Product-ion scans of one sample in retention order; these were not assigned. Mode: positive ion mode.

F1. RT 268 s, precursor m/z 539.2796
[120.0830:107]
[148.0022:999]
[211.1481:78]
[248.1670:112]
[319.2266:137]
[359.2231:124]
[395.2574:245]
[413.2585:220]
[463.2523:74]
[465.2632:77]
[484.2409:222]
[485.2417:173]
[502.2551:203]
[520.2523:89]

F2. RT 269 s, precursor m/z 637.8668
[136.0725:77]
[171.1479:86]
[199.1440:191]
[199.1777:546]
[200.1796:84]
[213.1572:57]
[227.1721:999]
[228.1732:96]
[312.2226:57]
[326.2401:543]
[327.2430:108]
[397.3116:65]
[425.3083:185]
[588.3727:75]

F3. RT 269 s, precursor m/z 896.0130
[228.1705:198]
[326.2395:544]
[336.1010:178]
[425.3072:366]
[462.2603:999]
[463.2634:241]
[480.2796:640]
[481.2706:307]
[498.2819:387]
[499.2849:188]
[516.2864:168]
[637.8603:365]
[638.3566:219]
[688.3589:153]

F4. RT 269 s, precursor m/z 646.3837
[155.0718:48]
[199.1791:118]
[211.1363:53]
[215.0993:54]
[215.1372:999]
[216.1355:57]
[227.1720:100]
[286.1712:147]
[287.1765:107]
[337.2502:59]
[381.2276:45]
[462.2591:138]
[498.2773:47]
[568.2682:56]

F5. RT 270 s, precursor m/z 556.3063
[86.0984:134]
[185.1616:413]
[213.0832:210]
[213.1582:150]
[215.1396:101]
[217.1389:130]
[227.1005:105]
[310.2108:149]
[326.1608:94]
[344.1208:178]
[443.2461:127]
[457.2057:140]
[462.2599:157]
[554.2371:999]

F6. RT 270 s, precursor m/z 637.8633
[86.0948:62]
[136.0749:87]
[171.1488:154]
[199.1402:150]
[199.1773:650]
[200.1823:149]
[227.1726:999]
[228.1765:151]
[312.2275:70]
[326.2412:489]
[327.2437:91]
[397.3141:76]
[425.3061:144]
[462.2614:67]

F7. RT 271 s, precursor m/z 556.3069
[157.0966:97]
[159.0941:74]
[183.1461:91]
[213.0861:77]
[213.1496:101]
[217.1307:144]
[227.0994:110]
[227.1800:101]
[245.1221:117]
[251.1449:75]
[344.1287:86]
[346.2021:94]
[554.1525:101]
[554.2396:999]

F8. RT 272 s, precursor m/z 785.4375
[337.2480:79]
[458.2463:83]
[462.2628:795]
[463.2677:222]
[480.2754:534]
[481.2737:159]
[498.2852:416]
[499.2835:162]
[516.3036:181]
[520.2644:128]
[538.2737:999]
[539.2836:270]
[540.2740:133]
[571.3256:167]

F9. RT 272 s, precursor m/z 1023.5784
[462.2647:585]
[463.2754:155]
[480.2710:505]
[481.2696:230]
[498.2829:999]
[499.2899:276]
[501.2925:84]
[516.2965:599]
[517.2939:204]
[518.2960:104]
[533.3320:92]
[1013.5876:248]
[1014.5831:97]
[1015.5774:125]

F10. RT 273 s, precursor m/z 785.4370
[337.2455:105]
[462.2651:783]
[463.2638:332]
[464.2682:66]
[480.2728:551]
[481.2788:129]
[498.2812:422]
[499.2889:185]
[500.2843:61]
[516.2952:173]
[520.2684:171]
[538.2780:999]
[539.2795:339]
[540.2745:86]

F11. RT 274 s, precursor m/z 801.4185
[203.1725:67]
[207.0603:64]
[217.0940:64]
[279.1281:79]
[319.2492:66]
[337.2459:119]
[462.2651:999]
[463.2674:229]
[464.2577:108]
[480.2769:392]
[498.2829:373]
[499.2822:105]
[516.2885:216]
[539.2745:105]

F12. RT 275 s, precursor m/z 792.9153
[337.2588:108]
[338.2574:101]
[462.2632:999]
[463.2699:360]
[464.2587:84]
[465.2514:86]
[480.2762:601]
[481.2706:189]
[482.2700:85]
[498.2822:346]
[499.2867:108]
[516.3020:177]
[533.3193:93]
[538.2688:185]

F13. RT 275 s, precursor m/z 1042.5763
[462.2654:405]
[480.2709:468]
[481.2714:147]
[498.2479:150]
[498.2863:999]
[516.3003:760]
[517.3068:260]
[533.3276:169]
[538.2725:345]
[539.2808:186]
[1031.5898:797]
[1032.5693:489]
[1032.5999:496]
[1033.5955:407]

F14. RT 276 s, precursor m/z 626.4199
[107.0854:51]
[110.0668:76]
[126.0246:49]
[129.1032:52]
[201.1205:57]
[215.1419:65]
[287.9448:48]
[394.9706:84]
[458.9885:49]
[540.9987:164]
[559.0178:54]
[622.0369:83]
[623.0280:999]
[624.0302:336]

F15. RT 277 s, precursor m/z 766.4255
[126.0204:72]
[237.1297:87]
[337.2509:63]
[462.2648:999]
[463.2670:305]
[464.2784:114]
[480.2790:592]
[481.2714:206]
[482.2787:58]
[498.2844:621]
[499.2955:142]
[500.2841:65]
[516.2874:148]
[538.2807:89]

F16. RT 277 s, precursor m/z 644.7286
[173.1284:195]
[184.0943:158]
[201.1222:282]
[212.1031:636]
[229.1499:163]
[244.1628:999]
[245.1668:162]
[296.1913:302]
[297.1928:164]
[325.1786:225]
[357.2417:310]
[385.2421:182]
[462.2621:309]
[640.4247:310]

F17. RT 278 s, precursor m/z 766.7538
[237.1340:97]
[337.2457:121]
[462.2010:80]
[462.2659:999]
[463.2664:312]
[464.2690:149]
[480.2741:634]
[481.2779:162]
[482.2710:126]
[498.2860:371]
[499.2843:162]
[516.2976:211]
[517.3045:140]
[595.3331:62]

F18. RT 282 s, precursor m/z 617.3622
[120.0805:251]
[147.0393:264]
[173.1275:246]
[185.1450:242]
[229.1521:423]
[233.1625:536]
[261.1505:481]
[262.1557:330]
[318.1791:999]
[319.1880:246]
[337.1084:956]
[356.1177:269]
[455.2451:249]
[480.2778:328]

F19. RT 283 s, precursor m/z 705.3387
[120.0807:43]
[126.0221:111]
[129.1002:48]
[159.1154:60]
[162.0532:316]
[187.1415:57]
[190.0476:302]
[201.1203:46]
[208.0590:999]
[209.0600:83]
[337.2458:106]
[355.2571:97]
[462.2650:116]
[480.2764:127]

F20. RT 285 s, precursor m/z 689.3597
[120.0764:130]
[159.1106:342]
[187.1055:999]
[245.1242:112]
[263.1317:106]
[288.1499:127]
[316.1498:559]
[431.2046:144]
[462.2691:105]
[531.7972:133]
[632.3724:250]
[633.3309:117]
[633.3734:286]
[687.3177:123]

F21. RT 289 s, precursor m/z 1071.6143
[203.1012:56]
[462.2632:126]
[480.2708:130]
[498.2807:68]
[502.2934:163]
[505.3223:64]
[516.2952:87]
[520.3038:999]
[521.3069:324]
[522.3138:301]
[523.3198:60]
[538.3104:66]
[556.3257:234]
[557.3337:96]

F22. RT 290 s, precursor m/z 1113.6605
[502.2984:100]
[503.2959:70]
[504.3165:145]
[520.3106:837]
[521.3127:378]
[522.3236:999]
[523.3249:204]
[524.3247:49]
[538.3201:120]
[540.3342:63]
[556.3287:272]
[557.3331:117]
[558.3393:99]
[580.3274:54]

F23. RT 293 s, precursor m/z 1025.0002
[232.1384:409]
[442.2732:698]
[443.2828:225]
[454.2201:208]
[522.3263:137]
[535.2886:826]
[536.2883:181]
[553.2955:999]
[554.2919:145]
[700.3612:201]
[801.3671:136]
[847.4240:121]
[872.3991:204]
[973.4572:165]

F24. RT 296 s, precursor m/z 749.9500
[462.2674:34]
[464.2820:999]
[465.2852:304]
[466.2837:100]
[482.2936:297]
[483.2964:90]
[484.2926:36]
[500.2997:48]

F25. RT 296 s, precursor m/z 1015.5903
[462.2654:311]
[463.2658:80]
[464.2798:999]
[465.2827:280]
[466.2800:106]
[480.2768:244]
[481.2810:64]
[482.2904:407]
[483.2965:135]
[498.2862:210]
[500.2997:149]
[516.2952:129]
[522.2831:114]
[523.2896:73]

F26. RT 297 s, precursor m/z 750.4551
[462.2650:24]
[464.2788:999]
[465.2823:283]
[466.2858:92]
[482.2906:275]
[483.2921:93]
[484.2945:25]
[500.3029:64]

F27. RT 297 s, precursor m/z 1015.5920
[464.2764:999]
[465.2849:336]
[466.2825:254]
[482.2881:914]
[483.3004:299]
[498.2834:234]
[500.2963:355]
[516.2941:610]
[517.2675:183]
[517.3222:336]
[522.2839:229]
[999.5959:180]
[1000.5959:166]
[1015.5833:346]

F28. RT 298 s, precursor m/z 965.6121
[412.2828:917]
[413.2945:430]
[430.2247:88]
[430.2895:999]
[431.3052:164]
[448.3018:607]
[449.2984:224]
[464.2806:946]
[465.2848:321]
[466.3138:880]
[467.2915:118]
[468.3189:115]
[482.2923:152]
[483.3078:93]

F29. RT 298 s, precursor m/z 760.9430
[462.2737:78]
[464.1869:79]
[464.2847:999]
[465.2939:196]
[466.2890:165]
[480.2822:123]
[482.2414:71]
[482.2937:294]
[483.3081:144]
[484.3010:73]
[500.2953:113]
[504.2690:84]
[522.2966:314]
[523.2910:142]

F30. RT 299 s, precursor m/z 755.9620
[208.0602:102]
[229.1351:111]
[462.2649:239]
[464.1953:121]
[464.2803:999]
[465.2777:300]
[466.2897:192]
[480.2691:200]
[480.3146:105]
[481.2873:123]
[482.2875:388]
[498.2691:116]
[498.3036:117]
[755.9627:114]

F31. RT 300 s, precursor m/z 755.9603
[86.0950:61]
[187.1037:131]
[462.2593:340]
[463.2611:92]
[464.2812:999]
[465.2862:324]
[466.2866:130]
[480.2794:179]
[482.2922:155]
[483.2845:141]
[498.2826:67]
[499.2917:91]
[516.3051:76]
[583.2438:73]

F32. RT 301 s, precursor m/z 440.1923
[107.0881:71]
[120.0744:83]
[130.0649:76]
[145.0262:386]
[159.0671:62]
[175.1217:122]
[177.0130:86]
[177.0537:999]
[178.0556:96]
[200.1125:64]
[249.1495:62]
[308.0573:135]
[308.0837:79]
[351.0943:70]

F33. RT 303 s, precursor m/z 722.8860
[86.0979:343]
[169.0955:208]
[187.0704:936]
[187.1131:191]
[244.1222:177]
[254.1452:319]
[260.1977:223]
[272.1563:459]
[300.1516:999]
[301.1441:197]
[397.2044:194]
[573.3146:414]
[573.8132:443]
[722.8804:248]

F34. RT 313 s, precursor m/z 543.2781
[86.0983:40]
[159.0900:45]
[185.0889:30]
[237.1506:29]
[305.2064:74]
[331.2244:100]
[332.2245:38]
[349.2307:47]
[367.2464:33]
[407.2451:66]
[466.3129:999]
[467.3170:102]
[504.3180:30]
[523.3431:31]

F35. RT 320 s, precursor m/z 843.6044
[120.0805:85]
[193.0943:38]
[211.1270:33]
[290.2126:39]
[361.2811:376]
[362.2843:48]
[365.3120:45]
[379.2892:999]
[380.2903:193]
[462.2618:45]
[473.1477:34]
[503.3000:42]
[753.2867:36]
[808.3494:39]

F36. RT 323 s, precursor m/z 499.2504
[110.0727:105]
[123.0436:999]
[124.0454:136]
[129.1026:112]
[137.0553:87]
[147.0438:551]
[161.0593:89]
[163.0724:119]
[277.2117:367]
[305.2081:594]
[306.2100:299]
[329.2083:90]
[370.2162:123]
[382.2084:88]

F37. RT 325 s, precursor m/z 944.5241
[129.0583:132]
[141.0187:213]
[159.0303:160]
[163.0559:296]
[177.0492:194]
[189.1656:143]
[215.1862:132]
[219.1778:118]
[273.0938:127]
[305.0917:135]
[423.3581:999]
[441.3725:845]
[442.3805:316]
[599.3899:155]

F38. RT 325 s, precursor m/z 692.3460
[120.0747:121]
[126.0234:432]
[136.0749:143]
[159.0880:198]
[175.1509:156]
[177.0522:999]
[178.0589:144]
[199.1449:124]
[201.1221:216]
[221.1277:150]
[337.2512:241]
[462.2629:393]
[463.2651:136]
[480.2744:207]

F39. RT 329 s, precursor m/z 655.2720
[110.0696:122]
[111.0734:71]
[120.0842:99]
[129.1041:65]
[143.0891:83]
[147.1120:132]
[164.1124:72]
[165.0886:185]
[175.1107:120]
[187.1427:105]
[201.1074:74]
[409.3532:71]
[486.2926:75]
[655.2740:999]

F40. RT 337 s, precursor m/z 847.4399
[189.1210:291]
[201.1161:185]
[219.1317:659]
[232.0910:185]
[242.1489:217]
[246.1418:842]
[317.1782:985]
[330.1709:196]
[347.1752:402]
[414.1571:999]
[415.1674:267]
[527.2294:362]
[688.3622:278]
[743.3119:301]

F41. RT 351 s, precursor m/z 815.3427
[151.0755:69]
[167.0650:54]
[203.0598:80]
[225.1257:67]
[244.1325:58]
[277.2185:81]
[463.2800:999]
[464.2871:312]
[465.2800:119]
[468.7499:55]
[639.3132:237]
[640.3194:183]
[641.3229:70]
[815.3483:74]

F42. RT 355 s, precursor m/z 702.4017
[116.0694:58]
[136.0737:38]
[214.1359:37]
[215.1355:67]
[229.1521:50]
[287.1732:70]
[315.1637:38]
[333.1769:999]
[334.1810:274]
[361.1779:39]
[402.2387:50]
[446.2575:79]
[474.2571:135]
[475.2625:36]

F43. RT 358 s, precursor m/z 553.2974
[113.0247:79]
[120.0796:114]
[130.0914:92]
[151.0750:999]
[152.0777:132]
[159.0968:96]
[175.0751:282]
[191.1025:275]
[216.0789:79]
[217.0839:158]
[247.0966:115]
[255.1083:120]
[359.2612:161]
[442.2657:88]

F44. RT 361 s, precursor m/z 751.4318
[126.0221:89]
[148.0009:71]
[151.0728:117]
[159.0854:67]
[184.0772:65]
[200.1407:77]
[229.1497:73]
[335.1907:62]
[339.1978:63]
[417.2721:68]
[437.1910:999]
[438.1979:226]
[576.3256:77]
[577.3282:75]

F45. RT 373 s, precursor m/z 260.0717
[130.0621:138]
[158.0579:163]
[170.0549:122]
[174.0359:289]
[175.0424:224]
[200.0697:131]
[203.0383:377]
[204.0402:125]
[212.0701:177]
[216.0441:717]
[217.0484:125]
[230.0227:413]
[245.0457:999]
[246.0475:186]

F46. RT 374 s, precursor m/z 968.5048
[101.0767:67]
[187.1452:66]
[217.0821:67]
[257.1253:90]
[257.1514:69]
[317.1440:69]
[385.2623:98]
[488.2706:78]
[495.3008:78]
[632.8332:66]
[853.4553:127]
[949.8600:85]
[965.5516:65]
[968.5082:999]

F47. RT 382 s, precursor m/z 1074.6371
[104.1069:42]
[184.0326:40]
[184.0730:999]
[185.0737:56]
[379.2864:41]
[478.2928:120]
[479.2934:54]
[482.3213:42]
[500.2678:59]
[520.3386:877]
[521.3327:207]
[522.3444:50]
[542.3181:132]
[543.3499:50]

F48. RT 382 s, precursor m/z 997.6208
[104.1079:43]
[184.0393:38]
[184.0718:888]
[185.0758:63]
[337.2724:37]
[478.2859:68]
[482.3206:64]
[500.2762:30]
[504.2982:35]
[520.2747:56]
[520.3373:999]
[521.3395:310]
[522.3367:81]
[542.3238:37]

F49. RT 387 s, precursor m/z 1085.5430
[232.1396:106]
[520.3345:999]
[521.3448:291]
[542.3181:365]
[543.3203:82]
[544.3286:87]
[553.2732:49]
[566.3205:65]
[568.2750:46]
[568.3321:285]
[569.3334:82]
[590.3279:56]
[623.4357:57]
[671.4368:63]

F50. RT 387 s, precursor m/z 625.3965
[151.0758:71]
[152.0752:47]
[165.0900:43]
[191.0952:63]
[351.9628:53]
[413.3396:110]
[415.9701:49]
[475.9914:46]
[477.9807:46]
[540.0006:114]
[558.0142:88]
[621.9326:41]
[622.0255:999]
[623.0276:284]

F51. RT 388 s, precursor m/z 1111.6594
[104.1049:246]
[184.0693:82]
[520.3337:325]
[521.3391:85]
[531.2440:60]
[542.3145:278]
[543.3148:86]
[544.3286:901]
[545.3293:248]
[566.3294:81]
[568.3302:999]
[569.3411:253]
[590.2964:68]
[1111.6489:331]

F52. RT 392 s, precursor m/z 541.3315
[104.1077:146]
[123.0433:600]
[124.9963:83]
[146.9789:101]
[147.0434:160]
[148.0464:66]
[184.0721:999]
[201.1188:64]
[230.0737:64]
[337.2630:60]
[347.2840:130]
[348.2869:62]
[365.2982:89]
[483.2489:149]

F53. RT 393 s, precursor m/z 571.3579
[104.1051:64]
[124.9947:45]
[130.0495:38]
[135.1163:56]
[157.1398:40]
[184.0428:70]
[184.0732:999]
[185.0708:69]
[216.0782:152]
[217.0849:392]
[225.1607:43]
[247.0933:151]
[291.0825:114]
[496.3464:82]

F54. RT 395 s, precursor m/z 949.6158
[184.0709:999]
[185.0741:66]
[496.2470:22]
[496.3345:900]
[497.3383:245]
[498.3375:45]
[518.3113:29]

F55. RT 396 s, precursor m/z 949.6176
[184.0732:999]
[185.0757:40]
[478.3277:34]
[496.3363:703]
[497.3370:181]
[498.3413:29]
[518.3192:22]
[519.3250:22]

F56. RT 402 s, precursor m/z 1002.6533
[496.2646:167]
[496.2993:615]
[496.3701:999]
[497.3333:181]
[497.3831:398]
[518.2747:137]
[518.3175:174]
[518.3619:434]
[991.5511:179]
[991.5931:147]
[991.7277:496]
[992.6931:155]
[992.7479:280]
[992.7906:200]

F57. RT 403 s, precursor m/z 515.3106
[86.0956:26]
[104.1087:718]
[146.9809:75]
[184.0713:43]
[240.0962:37]
[268.2263:23]
[313.2754:84]
[337.2618:30]
[459.2487:999]
[460.2558:77]
[462.2596:28]
[478.3207:86]
[479.3234:25]
[496.3494:30]

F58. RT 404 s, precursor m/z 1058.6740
[184.0706:23]
[216.0578:37]
[339.2833:245]
[340.2873:60]
[462.2939:181]
[463.3003:56]
[479.2585:42]
[480.3048:999]
[481.3044:202]
[482.3133:53]
[496.3355:101]
[497.3473:23]
[518.3170:39]

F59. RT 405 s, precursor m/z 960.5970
[308.2996:42]
[339.2710:362]
[339.2957:324]
[340.2844:193]
[419.2426:95]
[462.2773:195]
[462.3019:238]
[463.2870:62]
[463.3170:53]
[480.2854:999]
[481.2690:270]
[481.3042:345]
[482.3146:139]
[496.3230:68]

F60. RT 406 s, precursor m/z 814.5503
[104.1057:286]
[105.1127:22]
[146.9776:31]
[184.0717:46]
[459.2449:407]
[460.2454:104]
[461.2442:32]
[475.2086:29]
[518.2498:74]
[518.3107:999]
[519.2493:24]
[519.3188:274]
[520.3203:64]

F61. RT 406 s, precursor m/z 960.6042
[184.0653:272]
[261.1523:99]
[339.2875:576]
[340.2865:165]
[370.2925:81]
[419.2335:71]
[462.2892:278]
[463.3031:78]
[480.2992:999]
[481.3008:333]
[482.3085:79]
[496.3355:97]
[522.3549:331]
[523.3803:81]

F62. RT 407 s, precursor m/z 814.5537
[104.1066:310]
[147.9805:52]
[165.0873:40]
[181.0552:39]
[184.0706:47]
[185.1587:53]
[459.2440:305]
[460.2470:59]
[518.1898:50]
[518.2416:64]
[518.3151:999]
[518.4196:40]
[519.3135:374]
[520.3516:40]

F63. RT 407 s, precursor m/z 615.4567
[84.0836:33]
[151.0735:46]
[175.0677:31]
[184.0691:28]
[200.1354:29]
[291.0639:31]
[298.1866:43]
[301.2077:248]
[302.2025:35]
[317.2076:45]
[319.2204:999]
[320.1578:29]
[320.2242:163]
[341.2972:29]

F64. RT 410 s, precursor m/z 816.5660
[104.1069:520]
[105.1075:36]
[146.9803:30]
[184.0655:23]
[485.2599:483]
[486.2605:143]
[487.2658:27]
[522.3478:24]
[544.3325:999]
[545.3355:326]
[546.3309:76]

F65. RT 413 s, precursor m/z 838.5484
[94.0691:33]
[104.0876:103]
[104.1063:525]
[204.1123:36]
[227.1728:60]
[334.1354:34]
[485.1894:46]
[485.2631:500]
[486.2217:39]
[486.2527:47]
[486.2859:73]
[544.3424:999]
[545.3379:104]
[546.3367:45]

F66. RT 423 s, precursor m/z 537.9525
[104.1078:94]
[129.0996:167]
[136.0741:256]
[137.0824:98]
[148.0066:152]
[175.1186:147]
[184.0472:180]
[184.0716:999]
[199.1401:94]
[201.1212:576]
[229.1134:193]
[235.1029:164]
[380.1477:115]
[405.2077:96]

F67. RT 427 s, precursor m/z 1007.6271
[106.0534:39]
[216.0607:76]
[229.1616:40]
[341.3022:999]
[342.3058:246]
[343.3032:93]
[421.2663:82]
[464.3058:48]
[482.2004:37]
[482.3227:432]
[483.3315:110]
[526.2849:81]
[548.3121:53]
[571.2676:39]

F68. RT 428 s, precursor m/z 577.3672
[137.0592:999]
[138.0613:181]
[141.0149:105]
[161.0604:165]
[162.0619:92]
[175.0721:101]
[177.0889:639]
[178.0920:100]
[184.0703:128]
[191.1049:353]
[203.0683:230]
[277.0686:142]
[279.0849:120]
[466.3476:95]

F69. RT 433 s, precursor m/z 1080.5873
[299.1341:60]
[313.1508:999]
[314.1532:177]
[341.3040:35]
[464.3082:29]
[482.3167:160]
[483.3279:22]
[598.2548:21]
[598.3809:20]
[599.2856:89]
[600.2802:44]

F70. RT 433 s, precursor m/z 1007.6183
[218.0888:53]
[258.0961:46]
[341.2988:280]
[342.3074:135]
[464.3017:218]
[465.3122:128]
[482.3186:999]
[483.3211:356]
[504.2997:103]
[522.3507:125]
[523.3498:82]
[526.2880:426]
[527.2834:168]
[548.2933:56]

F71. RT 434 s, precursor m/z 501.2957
[120.9686:34]
[145.9974:37]
[164.0053:52]
[166.0797:28]
[176.9931:23]
[186.0753:29]
[194.9956:43]
[341.2996:159]
[342.3101:41]
[443.2479:139]
[461.2592:999]
[462.2625:57]
[477.2241:43]
[498.3713:25]

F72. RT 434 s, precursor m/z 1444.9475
[482.3215:938]
[483.3308:253]
[484.3377:59]
[963.6360:999]
[964.5373:61]
[964.6374:537]
[965.6443:228]
[1444.9691:96]

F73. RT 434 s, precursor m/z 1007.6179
[184.0718:999]
[185.0804:53]
[341.3017:352]
[342.3106:66]
[464.3087:140]
[482.3184:754]
[483.3243:161]
[505.2974:48]
[506.3503:44]
[522.3515:45]
[524.3719:527]
[525.3703:137]
[526.2841:302]
[546.3560:132]

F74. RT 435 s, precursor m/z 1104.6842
[184.0698:46]
[310.3023:31]
[341.3012:131]
[342.3034:34]
[421.2608:44]
[464.3083:123]
[465.3110:36]
[482.2506:39]
[482.3200:999]
[483.3221:270]
[484.3297:52]
[524.3722:39]
[546.3468:30]

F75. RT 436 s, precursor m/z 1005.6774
[184.0731:810]
[185.0768:100]
[341.2996:31]
[464.3179:25]
[482.3218:112]
[483.3281:20]
[506.3666:34]
[522.3591:31]
[524.2865:72]
[524.3682:999]
[525.3707:244]
[526.2908:32]
[526.3787:48]
[546.3472:57]

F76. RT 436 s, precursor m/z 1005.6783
[103.9889:46]
[184.0746:864]
[185.0840:74]
[341.3236:54]
[482.3490:82]
[487.2791:48]
[506.3560:57]
[522.3698:54]
[524.3730:999]
[525.3895:265]
[526.2827:45]
[526.3735:60]
[546.2828:44]
[546.3481:183]

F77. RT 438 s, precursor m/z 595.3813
[137.0581:411]
[138.0664:87]
[161.0526:97]
[163.0714:161]
[165.0908:79]
[177.0887:491]
[178.0957:86]
[191.1035:174]
[203.0650:185]
[233.0699:77]
[277.0691:82]
[299.1370:114]
[313.1506:999]
[505.1545:69]

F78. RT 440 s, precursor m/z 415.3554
[95.0851:23]
[105.0721:23]
[123.0800:67]
[135.0856:21]
[151.0763:999]
[152.0793:105]
[153.0833:30]
[163.0844:20]
[163.1112:28]
[165.0877:24]
[176.0827:30]
[177.0908:98]
[191.1094:217]
[205.1214:77]

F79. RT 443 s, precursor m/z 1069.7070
[104.1065:124]
[187.0870:20]
[487.2749:26]
[524.3679:158]
[524.4325:27]
[525.3766:51]
[538.3700:17]
[546.2622:73]
[546.3495:792]
[547.2783:39]
[547.3441:190]
[548.3483:66]
[1067.7483:33]
[1069.7001:999]

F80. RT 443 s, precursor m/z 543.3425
[86.0980:48]
[104.1075:856]
[105.1092:31]
[146.9816:98]
[341.2979:37]
[447.2161:21]
[487.1360:45]
[487.2731:999]
[488.2832:90]
[506.3466:42]

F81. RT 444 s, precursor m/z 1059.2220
[104.1064:109]
[184.0705:47]
[235.0988:50]
[524.3787:999]
[525.3345:133]
[525.3797:310]
[546.3605:464]
[547.3450:144]
[548.3899:79]
[1047.7383:700]
[1048.7448:479]
[1049.7233:98]
[1049.7657:217]

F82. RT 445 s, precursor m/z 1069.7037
[86.0964:24]
[104.1073:123]
[203.0943:22]
[300.3006:27]
[524.3606:148]
[525.3661:47]
[546.3434:698]
[547.3456:188]
[547.4063:30]
[548.3057:41]
[548.3610:57]
[1069.7018:999]

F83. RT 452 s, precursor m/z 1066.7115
[136.0802:53]
[159.0316:74]
[165.0899:999]
[166.0913:235]
[182.0756:572]
[183.0818:87]
[314.2533:68]
[341.1204:56]
[429.3212:93]
[429.3655:712]
[430.3677:211]
[444.3040:634]
[445.2709:62]
[445.3078:139]

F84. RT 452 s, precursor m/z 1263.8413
[165.0924:304]
[303.2209:63]
[341.1244:60]
[429.3717:999]
[430.3822:205]
[431.3769:61]
[546.3593:58]
[579.3397:56]
[587.3857:57]
[605.4092:170]
[606.4089:188]
[640.3759:55]
[645.3997:699]
[646.4042:130]

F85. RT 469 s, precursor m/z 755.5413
[184.0746:30]
[377.1874:21]
[377.2627:301]
[378.2689:72]
[401.2620:999]
[402.2643:241]
[403.2763:30]

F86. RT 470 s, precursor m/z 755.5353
[184.0708:36]
[377.2606:284]
[378.2661:84]
[398.2918:26]
[401.1928:47]
[401.2617:999]
[402.2614:253]
[403.2678:76]
[453.2389:32]

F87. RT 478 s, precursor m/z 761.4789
[184.0732:132]
[233.1978:21]
[323.1946:21]
[355.2251:22]
[369.1797:21]
[377.2649:33]
[383.2391:29]
[403.2633:21]
[434.2638:37]
[457.3079:21]
[664.4201:25]
[717.4642:32]
[759.4620:21]
[761.4739:999]

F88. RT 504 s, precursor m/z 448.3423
[85.0227:84]
[91.0559:57]
[95.0783:49]
[119.0482:168]
[121.0629:49]
[123.0468:148]
[136.0741:999]
[137.0745:167]
[144.1026:43]
[147.0427:236]
[165.0521:566]
[166.0613:70]
[182.0735:67]
[183.0784:58]

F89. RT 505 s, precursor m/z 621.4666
[337.1978:421]
[337.2280:315]
[337.2561:265]
[351.9774:248]
[455.9902:250]
[475.8705:224]
[475.9986:295]
[477.8799:242]
[477.9972:585]
[539.9092:444]
[539.9541:718]
[540.0256:999]
[558.0295:582]
[621.4611:934]

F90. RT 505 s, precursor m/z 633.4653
[135.1095:58]
[155.0872:50]
[224.9181:48]
[246.1543:52]
[261.1483:55]
[283.2203:91]
[350.2457:67]
[361.2148:48]
[388.2756:49]
[555.2436:53]
[633.4717:999]

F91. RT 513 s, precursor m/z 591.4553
[138.0894:33]
[184.0630:29]
[259.1805:29]
[293.2061:406]
[294.2121:65]
[321.2362:345]
[322.2378:66]
[336.2554:31]
[533.2881:30]
[591.4533:999]

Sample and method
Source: Mus musculus
Mass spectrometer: maXis
Material: ileum
Health: healthy
Method: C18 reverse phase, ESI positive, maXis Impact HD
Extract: methanol-water (7:3)
Background: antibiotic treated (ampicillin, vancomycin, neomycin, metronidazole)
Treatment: gavage of phenylalanocholic, leucocholic and tyrosocholic acid mix
Title: Antibiotic Mice All Tissue
MassIVE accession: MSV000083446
